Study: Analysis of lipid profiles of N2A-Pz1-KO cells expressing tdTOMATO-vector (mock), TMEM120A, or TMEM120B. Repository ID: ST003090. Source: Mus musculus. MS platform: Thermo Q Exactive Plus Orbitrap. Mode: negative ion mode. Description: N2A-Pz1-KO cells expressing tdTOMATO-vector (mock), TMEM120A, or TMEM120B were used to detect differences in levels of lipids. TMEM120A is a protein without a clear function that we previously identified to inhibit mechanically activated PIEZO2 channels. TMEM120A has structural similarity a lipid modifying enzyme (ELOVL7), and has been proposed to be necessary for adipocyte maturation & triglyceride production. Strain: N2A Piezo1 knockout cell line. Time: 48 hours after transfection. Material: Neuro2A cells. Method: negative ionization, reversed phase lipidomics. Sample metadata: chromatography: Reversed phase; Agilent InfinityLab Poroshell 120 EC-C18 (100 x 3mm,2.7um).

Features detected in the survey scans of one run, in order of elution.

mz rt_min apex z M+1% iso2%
450.3644 14.07 1.6e5 - - -
427.3793 14.07 1.5e5 - - -
1643.2460 14.07 1.4e5 - - -
1070.8777 14.07 1.4e5 - - -
211.6589 14.07 1.4e5 - - -
885.6445 14.07 1.2e5 - - -
609.9017 14.07 1.2e5 - - -
847.4119 14.07 1.0e5 - - -
600.5125 14.08 6.6e5 1 36 34
909.6444 14.08 5.8e5 1 28 -
823.5840 14.08 4.7e5 - - -
850.6046 14.08 4.0e5 - - -
773.5875 14.08 3.1e5 - - -
847.6715 14.08 2.5e5 - - -
367.3704 14.08 2.1e5 - - -
1581.1638 14.08 1.8e5 - - -
1717.2363 14.08 1.3e5 - - -
421.4049 14.08 1.3e5 - - -
989.6948 14.08 1.0e5 - - -
818.5732 14.10 4.7e5 1 74 -
720.5465 14.10 1.2e5 - - -
556.5390 14.10 1.2e5 - - -
1490.1545 14.11 4.7e5 1 101 62
1540.1676 14.11 2.9e5 1 89 89
628.5356 14.11 2.9e5 - - -
1662.2573 14.11 2.7e5 1 51 -
772.5706 14.11 2.5e5 - - -
1644.2540 14.11 1.9e5 - - -
921.6443 14.11 1.8e5 - - -
564.5360 14.11 1.5e5 - - -
851.5646 14.11 1.5e5 - - -
825.5810 14.11 1.3e5 - - -
473.2823 14.13 3.2e5 - - -
884.6412 14.13 1.9e5 - - -
744.5865 14.13 1.8e5 - - -
686.5729 14.13 1.8e5 - - -
643.4962 14.13 1.2e5 - - -
811.5684 14.13 1.2e5 - - -
1556.1594 14.14 4.1e5 1 80 -
579.3936 14.14 2.8e5 1 44 -
881.6495 14.14 2.6e5 - - -
740.5609 14.14 2.3e5 - - -
649.5048 14.14 2.0e5 - - -
908.3580 14.14 1.2e5 - - -
727.5301 14.14 1.2e5 - - -
876.6534 14.14 1.1e5 - - -
796.5792 14.15 6.2e5 - - -
1516.1683 14.15 4.8e5 1 77 -
1582.1739 14.15 2.6e5 - - -
555.5358 14.15 2.6e5 - - -
849.3174 14.15 1.7e5 - - -
700.5460 14.15 1.7e5 - - -
419.3893 14.15 1.6e5 - - -
807.5523 14.15 1.5e5 - - -
1010.6323 14.15 9.6e4 - - -
1660.2501 14.17 6.5e5 1 89 -
1080.3154 14.17 5.9e5 1 46 -
1558.1749 14.17 5.1e5 - - -
850.6377 14.17 4.2e5 - - -
920.6402 14.17 3.4e5 - - -
824.5772 14.17 2.2e5 - - -
832.6624 14.17 2.0e5 - - -
651.9486 14.17 1.9e5 - - -
872.6859 14.17 1.9e5 - - -
932.6979 14.17 1.5e5 - - -
1686.2619 14.17 1.4e5 1 88 -
340.2031 14.17 1.4e5 - - -
840.6614 14.17 1.4e5 - - -
293.1769 14.17 1.1e5 - - -
955.6495 14.18 4.3e5 - - -
880.6462 14.18 3.7e5 - - -
450.4396 14.18 2.9e5 - - -
1490.1142 14.18 1.6e5 - - -
834.5312 14.18 1.6e5 - - -
741.5645 14.18 1.6e5 - - -
851.6058 14.18 1.3e5 - - -
893.6503 14.18 9.0e4 - - -
1397.8855 14.19 2.6e5 - - -
850.5619 14.19 2.0e5 - - -
947.6632 14.19 1.0e5 - - -
716.5606 14.21 5.9e5 1 50 -
859.6468 14.21 4.1e5 - - -
1559.1799 14.21 3.8e5 1 52 -
699.5428 14.21 2.9e5 - - -
653.5471 14.21 2.5e5 1 46 -
626.5280 14.21 2.3e5 - - -
1583.1796 14.21 2.2e5 - - -
834.5648 14.21 2.1e5 - - -
876.5763 14.21 1.6e5 1 87 -
651.9119 14.21 1.4e5 - - -
809.6393 14.22 4.7e5 - - -
831.6605 14.22 3.4e5 - - -
1595.2362 14.22 3.3e5 1 47 -
934.6560 14.22 3.0e5 1 70 -
685.5639 14.22 2.5e5 - - -
875.6168 14.22 2.3e5 1 69 -
490.8918 14.22 1.8e5 - - -
810.5648 14.22 1.8e5 - - -
1543.1849 14.22 1.5e5 - - -
609.9021 14.22 1.3e5 - - -
857.6785 14.24 5.7e5 1 53 24
782.5714 14.24 3.7e5 1 61 -
555.4419 14.24 2.9e5 - - -
1493.1723 14.24 2.4e5 - - -
1398.8892 14.24 2.3e5 - - -
481.4261 14.24 2.0e5 - - -
754.6228 14.24 2.0e5 - - -
601.4601 14.24 1.5e5 - - -
766.5780 14.24 1.4e5 - - -
861.5527 14.24 1.2e5 - - -
602.4634 14.24 9.9e4 - - -
670.5147 14.24 7.9e4 - - -
946.3375 14.25 4.8e5 - - -
868.6468 14.25 3.1e5 1 67 -
844.6465 14.25 2.9e5 - - -
848.5975 14.25 2.0e5 - - -
233.1547 14.25 1.6e5 - - -
1584.1859 14.25 1.3e5 - - -
465.0088 14.25 1.1e5 - - -
745.6138 14.25 1.0e5 - - -
1578.2399 14.25 9.7e4 1 108 -
702.5186 14.25 8.5e4 - - -
889.6373 14.26 3.1e5 - - -
699.5219 14.26 3.0e5 - - -
705.6778 14.26 2.6e5 - - -
810.6083 14.26 1.5e5 - - -
407.3893 14.26 1.4e5 - - -
1030.7433 14.26 1.1e5 - - -
389.2889 14.26 9.4e4 - - -
1620.2461 14.28 4.7e5 1 91 57
922.6568 14.28 2.8e5 1 69 -
1646.2718 14.28 2.6e5 - - -
852.5774 14.28 2.5e5 1 53 -
782.5871 14.28 1.7e5 1 61 -
628.4794 14.28 1.2e5 - - -
676.5898 14.28 1.1e5 - - -
1494.1747 14.28 1.1e5 - - -
1554.2357 14.28 9.4e4 - - -
382.3770 14.29 5.3e5 - - -
465.4676 14.29 5.3e5 - - -
537.4884 14.29 1.8e5 - - -
1094.2486 14.29 1.3e5 - - -
556.4454 14.29 1.3e5 - - -
759.5795 14.31 4.8e5 1 44 24
1518.1827 14.31 3.8e5 1 85 55
1606.2687 14.31 3.7e5 1 113 43
758.5731 14.31 3.5e5 - - -
1580.2538 14.31 3.4e5 1 86 43
820.5874 14.31 3.1e5 - - -
821.5912 14.31 2.9e5 - - -
742.5763 14.31 2.4e5 1 51 -
1235.8388 14.31 2.1e5 1 70 -
1121.2671 14.31 1.9e5 - - -
1568.1969 14.31 1.2e5 - - -
297.2434 14.31 9.3e4 - - -
626.5480 14.32 6.5e5 1 35 -
888.6339 14.32 6.1e5 - - -
835.6199 14.32 5.8e5 1 52 -
675.5221 14.32 5.6e5 - - -
808.6025 14.32 5.4e5 - - -
809.6049 14.32 5.1e5 - - -
1119.2958 14.32 3.7e5 - - -
599.5287 14.32 2.8e5 1 45 41
1647.2758 14.32 2.4e5 - - -
947.3407 14.32 2.3e5 - - -
669.5113 14.32 2.0e5 - - -
735.5786 14.32 1.8e5 - - -
883.6660 14.32 1.7e5 - - -
695.5287 14.32 1.5e5 - - -
627.4763 14.32 1.5e5 - - -
810.5984 14.32 1.3e5 - - -
804.5945 14.32 1.2e5 1 69 -
1503.1932 14.32 1.1e5 - - -
1528.2040 14.32 1.1e5 - - -
1180.3064 14.32 9.4e4 - - -
834.5305 14.32 9.3e4 - - -
886.6568 14.33 5.1e5 1 60 20
239.0597 14.33 4.3e5 - - -
313.0784 14.33 3.5e5 - - -
725.5367 14.33 3.3e5 - - -
466.4709 14.33 2.0e5 - - -
1619.2988 14.33 1.4e5 - - -
429.0507 14.33 1.2e5 - - -
613.5052 14.33 1.1e5 - - -
538.5200 14.33 9.1e4 - - -
1558.2317 14.33 7.7e4 - - -
1504.2053 14.35 2.4e5 1 106 64
896.6681 14.35 1.5e5 - - -
706.5676 14.35 1.4e5 - - -
1570.2110 14.35 1.2e5 - - -
695.5481 14.35 1.0e5 - - -
821.6329 14.35 9.3e4 - - -
740.6419 14.35 9.0e4 - - -
882.6614 14.36 2.6e5 - - -
1544.1964 14.36 2.1e5 1 78 -
1264.3066 14.36 2.1e5 1 57 -
625.5799 14.36 2.0e5 - - -
847.6488 14.36 1.8e5 - - -
785.5936 14.36 1.4e5 - - -
611.5734 14.36 1.4e5 - - -
